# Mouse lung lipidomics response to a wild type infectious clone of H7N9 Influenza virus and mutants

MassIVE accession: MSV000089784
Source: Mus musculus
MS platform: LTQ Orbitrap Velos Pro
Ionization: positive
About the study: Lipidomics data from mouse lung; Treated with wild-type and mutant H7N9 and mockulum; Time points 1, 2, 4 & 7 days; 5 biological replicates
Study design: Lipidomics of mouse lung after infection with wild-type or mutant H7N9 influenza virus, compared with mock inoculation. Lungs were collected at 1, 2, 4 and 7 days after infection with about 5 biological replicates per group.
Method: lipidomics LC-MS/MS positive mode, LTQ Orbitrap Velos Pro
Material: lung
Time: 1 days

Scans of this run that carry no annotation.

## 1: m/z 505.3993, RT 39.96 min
283.218:13 394.355:9 417.303:9 431.415:20
442.321:13 443.517:10 444.694:13 445.344:18
446.372:21 447.375:19 448.154:13 459.524:18
460.397:87 486.887:28 487.526:100 488.395:56
489.064:17 496.944:21

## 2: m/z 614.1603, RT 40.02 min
281.038:11 282.104:10 283.042:20 297.129:13
298.043:8 299.067:15 300.745:9 354.995:13
356.057:13 357.100:41 358.080:20 359.101:15
373.192:9 551.456:13 569.615:11 595.632:17
596.484:36 597.199:100

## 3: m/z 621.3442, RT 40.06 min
161.064:6 173.026:2 224.990:17 228.985:10
239.016:15 271.175:2 281.090:6 295.084:3
335.174:5 337.124:17 351.139:4 415.157:100
416.110:9 433.126:6 509.161:10 565.249:37
566.371:3 603.498:4

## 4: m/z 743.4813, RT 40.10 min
176.987:3 194.942:100 413.295:3 415.277:2
487.350:5 489.411:2 507.356:1 549.529:83
550.515:4 571.529:89 572.402:2 589.506:7
602.601:2 645.600:4 669.642:1 683.609:1
698.575:2 725.522:5

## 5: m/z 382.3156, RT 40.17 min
103.037:100 170.068:1 175.096:58 231.096:2
268.243:2 309.131:2 319.241:4 322.257:5
323.338:3 324.292:3 327.136:1 337.311:16
338.257:3 339.220:2 340.376:2 346.395:5
364.357:25 365.251:10

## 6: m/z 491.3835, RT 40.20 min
307.245:1 403.308:1 417.168:1 428.252:2
431.350:5 433.347:3 435.341:2 445.512:14
446.358:100 449.251:5 473.391:12 474.357:3
483.574:1

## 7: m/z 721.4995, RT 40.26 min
100.112:13 121.943:5 145.906:6 184.073:100
185.077:18 273.931:6 309.306:5 331.705:9
373.295:5 493.221:5 500.189:5 526.251:6
564.977:6 679.854:6 703.631:6

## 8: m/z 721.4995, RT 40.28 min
184.059:23 447.284:7 536.410:9 578.658:23
597.797:8 616.581:10 621.485:23 622.435:100
623.604:10 643.843:11 645.546:10 647.559:18
661.505:16 662.895:15 663.596:7 689.062:8
703.496:56 704.534:12

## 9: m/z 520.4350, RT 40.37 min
185.040:6 229.222:7 253.230:6 278.211:6
344.320:6 390.270:9 419.313:7 433.243:12
441.357:6 457.372:26 459.483:6 462.208:6
475.374:100 485.261:10 502.428:61 503.415:56
504.277:17 505.250:6

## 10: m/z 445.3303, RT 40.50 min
97.135:2 99.122:3 139.043:28 141.011:22
148.986:2 287.008:22 289.050:31 305.162:5
307.130:25 321.147:1 340.905:6 363.048:1
382.183:2 389.334:1 400.259:4 427.349:4
428.225:3 429.060:100

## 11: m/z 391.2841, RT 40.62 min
71.103:16 113.075:36 148.958:93 166.975:19
259.967:2 261.111:18 279.134:100 279.997:1
328.276:1 346.199:1 363.297:1 373.326:7

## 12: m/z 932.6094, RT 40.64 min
286.972:31 520.086:26 558.628:18 583.526:16
625.646:31 626.603:16 627.603:100 630.708:20
650.609:25 672.573:87 787.625:18 844.001:20
845.706:23 847.447:19 874.655:15 901.023:21
914.538:21 915.742:21

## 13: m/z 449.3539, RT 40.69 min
99.112:20 141.066:88 142.131:76 143.149:15
151.013:7 289.139:33 290.182:61 291.133:76
307.153:26 308.178:89 309.204:100 313.339:14
389.454:6 393.078:25 403.355:10 404.273:17
431.377:42 432.331:8

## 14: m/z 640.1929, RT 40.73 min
281.009:96 297.082:76 299.027:44 355.092:59
373.011:21 455.468:49 541.486:13 559.475:14
576.503:22 577.506:35 582.490:21 583.372:34
593.694:16 594.491:27 595.235:100 621.497:27
622.582:59 623.579:16

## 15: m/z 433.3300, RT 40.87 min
85.103:25 99.067:13 127.023:42 141.052:56
148.960:42 208.971:1 210.910:2 275.080:99
275.994:2 289.087:100 293.123:22 307.227:22
318.913:3 320.886:21 322.042:2 322.915:16
370.210:1 415.362:3

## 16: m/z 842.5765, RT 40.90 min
313.230:2 387.385:2 463.303:2 549.585:3
623.631:16 624.582:46 625.548:100 626.385:2
655.617:4 656.683:8 657.651:50 688.539:2
744.658:2 761.575:4 779.627:2 782.622:2
797.714:4 824.667:6

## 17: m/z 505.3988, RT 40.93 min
181.208:7 281.143:8 283.188:17 301.291:7
310.240:8 345.270:8 388.032:11 404.953:10
414.318:11 442.235:10 443.891:11 445.477:8
460.353:23 461.359:9 469.536:9 487.484:100
488.414:32 491.158:19

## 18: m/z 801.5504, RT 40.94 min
203.077:6 219.141:100 559.758:2 560.373:2
616.246:2 672.395:2 728.387:10 782.631:1
783.696:11 784.511:36

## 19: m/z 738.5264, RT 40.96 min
375.235:26 468.290:25 475.372:26 553.439:69
565.616:26 566.562:62 575.718:17 597.739:37
602.680:26 652.989:23 657.687:22 675.509:54
678.504:17 679.375:21 680.762:40 693.544:93
708.624:21 720.512:100

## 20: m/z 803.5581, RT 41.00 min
106.052:4 110.129:5 124.043:4 184.072:37
219.174:100 220.177:82 221.180:22 241.996:5
262.166:5 335.779:5 361.344:4 382.697:5
414.194:5 447.333:7 513.758:4 587.333:5
786.277:5

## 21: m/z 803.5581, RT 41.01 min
203.145:7 204.245:5 219.132:100 220.124:87
221.125:17 505.459:2 560.049:3 561.301:5
562.347:5 617.396:3 618.521:4 673.499:2
674.498:3 729.595:7 730.548:12 785.003:6
785.838:20 786.524:66

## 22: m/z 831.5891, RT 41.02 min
97.865:2 99.110:1 141.077:1 184.073:15
207.997:2 219.174:100 220.177:73 221.180:15
222.802:2 225.233:2 286.991:2 354.426:2
422.467:2 431.425:2 433.304:2 603.460:2
623.481:2 796.752:2

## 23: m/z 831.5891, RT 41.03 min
183.999:3 203.127:7 204.176:6 219.095:100
220.079:68 221.166:13 449.204:4 587.541:3
646.497:16 659.194:3 730.552:5 743.590:2
751.462:3 771.649:5 772.717:2 786.371:6
812.853:3 813.691:11

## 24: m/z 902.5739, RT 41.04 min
120.044:6 226.970:6 245.912:6 286.990:100
374.077:7 424.498:6 574.943:7 596.575:7
617.719:6 646.173:7 652.988:8 687.070:8
722.451:6 745.318:7 815.452:34 816.453:17

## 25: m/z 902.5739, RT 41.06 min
286.899:100 455.352:17 456.342:15 469.380:16
470.376:16 599.212:7 603.548:9 639.626:7
647.419:7 717.788:14 756.452:7 766.558:10
815.434:40 816.427:9 817.634:8 842.556:17
884.460:15 885.438:8

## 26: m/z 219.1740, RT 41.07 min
57.066:2 111.096:7 125.095:4 132.024:5
133.174:6 145.125:26 147.120:3 149.086:27
159.123:27 161.068:10 163.183:32 173.117:8
178.009:17 191.136:5 201.131:72 203.116:100
204.218:4

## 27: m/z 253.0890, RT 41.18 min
108.943:4 111.080:4 123.093:5 137.053:4
147.161:6 151.107:4 169.015:7 177.175:5
192.985:15 194.972:73 195.920:6 197.108:13
207.173:12 208.172:3 210.920:77 217.193:26
235.084:100 236.179:3

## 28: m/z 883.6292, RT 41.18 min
100.112:17 136.031:3 219.177:5 265.010:5
283.019:100 284.022:15 285.023:11 313.272:5
362.796:3 392.266:3 446.158:3 447.158:6
601.513:13 622.488:3 623.495:12 691.222:3
796.492:15 879.230:3

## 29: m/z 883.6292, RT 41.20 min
283.086:32 577.717:5 578.642:5 601.654:14
621.586:10 622.638:19 623.564:100 641.505:5
664.556:9 665.470:13 698.356:9 765.588:5
796.530:26 797.590:8 823.581:6 842.543:10
847.645:5 865.494:10

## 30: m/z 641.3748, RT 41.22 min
194.963:100 195.995:32 206.988:11 281.120:14
283.095:10 457.498:12 543.417:10 561.457:19
568.518:12 578.308:17 579.464:35 582.317:31
584.518:16 593.150:16 597.369:39 607.542:17
624.420:54 625.515:37

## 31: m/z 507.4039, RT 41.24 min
155.176:13 224.968:11 377.248:7 419.207:7
431.086:8 433.415:7 444.289:13 447.280:22
448.356:28 449.464:11 450.314:7 461.237:14
462.397:100 463.313:7 471.421:21 489.368:98
490.265:25 498.700:7

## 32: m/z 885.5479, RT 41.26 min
313.347:3 339.316:3 343.221:4 449.229:3
622.357:2 624.646:2 625.597:100 667.592:8
699.714:2 700.725:8 765.717:14 766.674:3
798.605:18 799.688:2 840.623:9 844.621:2
849.648:5 867.655:14

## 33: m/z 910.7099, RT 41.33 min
282.974:25 431.047:30 591.347:26 648.617:43
649.590:37 650.614:100 725.642:31 728.879:16
765.525:32 791.545:27 806.603:16 823.527:55
824.730:31 825.601:23 875.646:21 880.456:18
892.583:38 893.588:27

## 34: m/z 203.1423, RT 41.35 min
124.118:3 142.178:12 143.033:46 143.997:11
145.089:19 147.066:5 157.185:8 158.179:3
159.139:10 161.177:29 162.009:100 163.050:6
169.188:4 171.115:2 175.054:15 185.133:54
187.214:3

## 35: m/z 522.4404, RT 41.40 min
122.915:10 181.182:6 289.195:7 307.192:8
392.319:15 422.325:7 446.391:6 447.467:25
459.386:77 462.463:6 463.775:11 476.353:6
477.357:41 486.411:6 503.270:28 504.396:100
505.372:36 506.307:8

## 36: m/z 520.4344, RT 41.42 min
151.128:13 167.112:14 193.196:20 273.337:12
281.145:16 401.396:22 419.402:13 439.411:21
441.344:22 447.490:35 457.299:29 460.242:16
475.386:100 484.554:16 501.768:24 502.370:69
503.358:75 504.299:26

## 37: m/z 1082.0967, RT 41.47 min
432.254:3 566.367:3 573.190:22 601.133:53
617.485:4 744.697:3 760.855:4 766.343:7
815.727:3 843.644:3 894.303:3 920.592:4
991.485:4 994.727:3 1008.031:4 1063.702:9
1064.453:17 1065.128:100

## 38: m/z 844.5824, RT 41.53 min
115.002:6 120.966:21 124.036:6 184.073:30
197.206:5 222.013:100 290.874:5 377.395:6
394.158:5 421.998:5 446.992:5 447.339:19
448.337:6 623.510:8 645.485:21 648.176:5
705.849:6

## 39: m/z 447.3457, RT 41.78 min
85.096:25 99.097:19 141.046:87 148.940:5
167.050:1 289.043:100 289.708:4 307.141:49

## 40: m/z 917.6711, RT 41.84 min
469.350:66 470.360:100 471.377:72 472.304:3
634.518:1 661.283:2 673.654:1 732.582:2
816.678:1 832.727:1 857.700:2 869.449:1
872.862:1 873.704:1 881.531:2 882.683:2
899.770:3 900.667:2

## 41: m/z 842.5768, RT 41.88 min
95.086:7 97.102:6 111.958:6 113.856:5
115.909:5 151.867:6 167.163:5 184.073:100
240.218:6 281.994:6 313.272:7 332.972:6
462.387:6 534.970:6 564.829:5 625.515:21
657.581:30 779.056:6

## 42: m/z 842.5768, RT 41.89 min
184.013:3 387.395:6 524.423:3 587.159:3
622.499:4 624.646:3 625.543:46 655.699:7
656.663:13 657.614:100 671.557:4 744.593:2
757.656:3 761.601:3 779.623:2 824.511:15
825.587:3 842.571:6

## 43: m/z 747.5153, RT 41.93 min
104.976:4 106.871:4 184.073:100 185.076:9
275.288:4 375.185:5 463.219:12 471.088:4
487.288:5 501.547:5 563.914:4 581.286:4

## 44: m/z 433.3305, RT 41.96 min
85.089:24 99.074:14 127.026:44 141.056:50
148.905:31 210.974:5 275.046:100 287.984:3
289.090:89 293.128:21 307.120:20 318.890:4
320.841:30 321.806:3 322.861:25 370.222:3
388.159:3 415.311:9

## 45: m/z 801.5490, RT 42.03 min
184.089:4 203.022:7 219.073:100 219.943:3
521.243:2 560.316:3 615.830:3 616.530:5
629.528:6 630.530:1 647.464:2 727.442:2
728.362:9 741.626:2 743.486:2 782.440:2
783.580:14 784.532:41

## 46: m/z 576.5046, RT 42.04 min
123.082:15 163.064:19 239.255:43 240.234:42
241.288:19 245.208:16 246.193:18 247.213:16
263.229:52 264.265:100 265.155:51 319.214:54
320.234:89 321.220:84 503.503:49 521.449:27
559.439:46 560.449:19

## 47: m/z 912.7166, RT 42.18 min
584.309:15 615.955:9 649.621:62 652.628:9
653.796:9 727.669:23 791.634:15 792.588:100
793.497:31 794.492:9 823.611:9 825.798:22
826.615:9 839.303:13 854.549:10 877.598:9
894.723:38 895.571:13

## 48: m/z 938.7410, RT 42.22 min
345.011:14 433.157:10 647.475:14 649.393:10
661.361:10 696.277:12 701.534:17 702.599:100
720.511:13 792.436:25 793.666:31 818.553:11
850.642:13 851.548:13 878.563:12 892.692:10
909.468:11 920.675:46

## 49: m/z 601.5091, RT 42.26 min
203.196:4 204.089:3 265.269:4 269.287:4
270.192:6 271.225:7 313.221:53 314.241:100
315.209:62 319.322:5 344.271:2 345.290:5
368.347:2 369.303:3 527.495:3 583.627:5
584.464:2 601.517:16

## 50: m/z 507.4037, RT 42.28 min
155.056:17 156.058:5 224.989:7 290.163:4
304.146:6 308.187:7 422.866:4 444.359:6
447.380:9 448.350:24 449.296:6 450.377:3
461.463:19 462.405:100 471.441:5 477.296:4
489.377:65 490.325:12

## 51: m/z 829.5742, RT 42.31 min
184.040:18 203.102:10 219.092:100 363.182:19
525.253:26 549.403:10 630.652:9 644.661:54
675.603:14 713.576:9 728.644:11 742.831:19
743.596:11 755.420:10 769.678:25 770.566:23
811.601:45 812.595:20

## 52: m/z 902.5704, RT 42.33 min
287.037:100 455.415:28 456.415:62 469.388:48
470.459:97 597.708:17 603.774:45 647.372:18
791.556:86 792.751:16 815.477:74 816.603:42
817.651:78 826.438:18 844.774:22 883.873:21
884.730:78 885.638:22

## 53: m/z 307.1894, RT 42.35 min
85.110:21 99.111:9 141.084:30 148.983:100
167.005:36 168.156:1 250.901:1 271.274:2
289.085:29 289.910:3

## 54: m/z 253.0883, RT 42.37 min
121.069:6 123.035:6 125.159:6 133.126:4
151.180:4 155.148:5 169.123:8 177.146:6
183.105:6 193.137:20 195.049:69 195.765:3
197.145:13 207.241:9 210.998:80 217.177:20
235.170:100 236.013:5

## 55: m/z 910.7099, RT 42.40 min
431.057:8 432.119:16 604.735:12 637.524:8
650.685:27 725.769:10 755.185:11 791.578:100
792.602:12 812.786:9 823.594:22 824.795:10
847.384:9 848.130:10 865.893:16 875.714:9
892.659:25 893.539:9

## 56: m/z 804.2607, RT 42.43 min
266.929:9 280.965:53 297.006:13 340.970:18
355.036:36 371.032:67 389.076:9 429.036:61
445.095:48 503.090:100 519.091:30 523.233:9
524.178:8 619.525:27 741.080:71 745.677:7
785.668:11 786.661:10

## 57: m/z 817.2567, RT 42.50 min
102.080:5 121.088:5 184.073:100 185.076:11
198.974:86 199.976:5 219.175:13 275.876:5
295.782:5 313.274:18 314.277:19 366.851:5
384.984:5 447.419:5 551.081:5 560.248:5
599.501:11 600.506:20

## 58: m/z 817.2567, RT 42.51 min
183.971:3 198.881:3 219.085:3 269.211:1
313.296:2 314.159:1 599.525:100 600.522:71
601.426:3 631.734:7 632.682:6 645.593:2
688.239:2 744.483:6 771.527:2 772.565:2
799.581:2

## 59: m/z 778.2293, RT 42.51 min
281.054:13 355.108:8 357.058:9 371.116:12
372.102:8 373.116:13 429.098:9 430.177:9
431.159:15 445.225:9 446.191:7 447.222:15
503.265:17 504.152:14 505.121:30 521.158:10
741.812:9 743.138:100

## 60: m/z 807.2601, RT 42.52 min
183.977:48 281.131:22 281.948:25 283.066:34
355.220:24 357.095:23 371.253:26 372.121:24
373.194:21 430.046:22 447.197:33 448.225:33
504.193:33 505.115:51 506.121:80 743.232:29
744.259:100 788.842:21

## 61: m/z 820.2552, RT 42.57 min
194.967:11 575.508:8 576.619:17 599.568:3
601.616:3 602.551:3 603.933:3 625.602:18
626.763:3 633.715:3 634.628:4 635.627:9
647.527:100 648.555:53 760.644:3 784.755:4
801.529:7 802.709:11

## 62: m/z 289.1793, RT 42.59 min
124.066:7 165.085:15 171.092:7 172.806:7
191.217:18 195.053:7 205.201:18 213.151:8
219.120:11 224.992:7 228.229:15 229.041:29
232.278:10 243.275:18 244.092:20 257.217:7
271.193:100 272.129:69

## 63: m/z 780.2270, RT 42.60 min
184.011:8 283.034:6 356.110:5 357.093:8
372.090:5 373.192:9 374.130:6 430.210:5
431.197:10 447.160:8 449.161:5 505.116:16
506.142:10 507.157:15 522.302:5 621.651:6
721.647:6 745.118:100

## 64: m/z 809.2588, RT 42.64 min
184.082:52 283.052:17 373.141:25 374.155:17
432.301:22 448.144:18 505.165:15 506.097:38
507.165:27 508.218:28 623.628:39 624.548:100
637.550:18 746.207:62 749.627:15 750.742:19
790.757:19 791.662:23

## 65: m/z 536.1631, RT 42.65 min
147.065:6 149.045:58 167.055:14 221.084:13
223.063:11 225.043:4 239.094:5 281.051:79
283.030:2 299.062:100 326.966:8 341.018:10
344.976:25 355.069:3 359.028:16 415.036:40
503.109:1

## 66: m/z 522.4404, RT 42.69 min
155.126:30 171.197:10 280.996:18 289.155:11
307.241:21 392.280:11 441.255:16 447.292:59
459.312:100 462.228:12 463.349:11 464.446:16
477.420:63 486.230:12 503.183:14 504.466:86
505.354:50 506.260:11

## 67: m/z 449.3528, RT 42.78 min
85.093:22 86.099:9 99.061:20 141.073:63
142.108:56 143.149:13 148.978:2 150.027:2
151.015:1 288.175:2 289.207:34 290.194:100
291.146:85 307.209:3 308.148:11 309.167:21
431.420:3

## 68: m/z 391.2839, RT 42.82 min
71.101:14 113.117:37 149.007:100 166.983:19
233.141:1 251.196:1 261.252:20 279.147:96
279.847:5 289.260:1 346.250:2 373.283:5

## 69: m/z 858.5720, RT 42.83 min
208.042:6 576.526:6 598.592:4 601.889:4
615.597:7 651.621:8 672.780:4 673.566:100
691.618:4 717.612:3 760.641:5 770.672:3
771.522:60 798.666:5 800.556:3 822.613:4
840.701:13 841.762:3

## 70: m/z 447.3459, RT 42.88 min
85.102:14 99.079:14 141.018:62 148.956:3
289.062:100 307.160:17

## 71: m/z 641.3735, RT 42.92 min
195.006:100 195.980:29 283.220:8 297.095:7
355.046:8 357.147:10 454.357:5 467.421:7
539.441:6 561.385:5 579.430:17 583.242:6
584.410:6 585.600:5 597.405:32 607.388:8
624.551:45 625.473:25

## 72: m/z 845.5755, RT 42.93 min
107.049:41 163.111:34 179.107:13 184.073:28
190.102:4 197.848:4 219.174:100 281.012:4
289.788:3 306.255:4 327.108:4 364.187:38
444.242:4 470.228:36 482.226:7 525.155:3
649.289:4 747.312:3

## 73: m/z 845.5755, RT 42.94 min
219.082:21 470.236:5 507.339:4 576.277:100
577.068:3 599.716:6 600.612:15 601.536:37
626.591:3 627.733:3 628.597:7 632.288:20
659.744:3 660.648:17 688.436:3 744.462:3
786.691:2 827.744:5

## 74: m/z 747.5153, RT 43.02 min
93.992:3 102.014:3 108.066:3 150.092:3
158.865:4 173.125:3 184.073:100 185.077:11
211.085:3 259.283:4 301.073:4 337.813:4
463.220:18 465.231:8 469.319:5 530.297:4
648.827:4
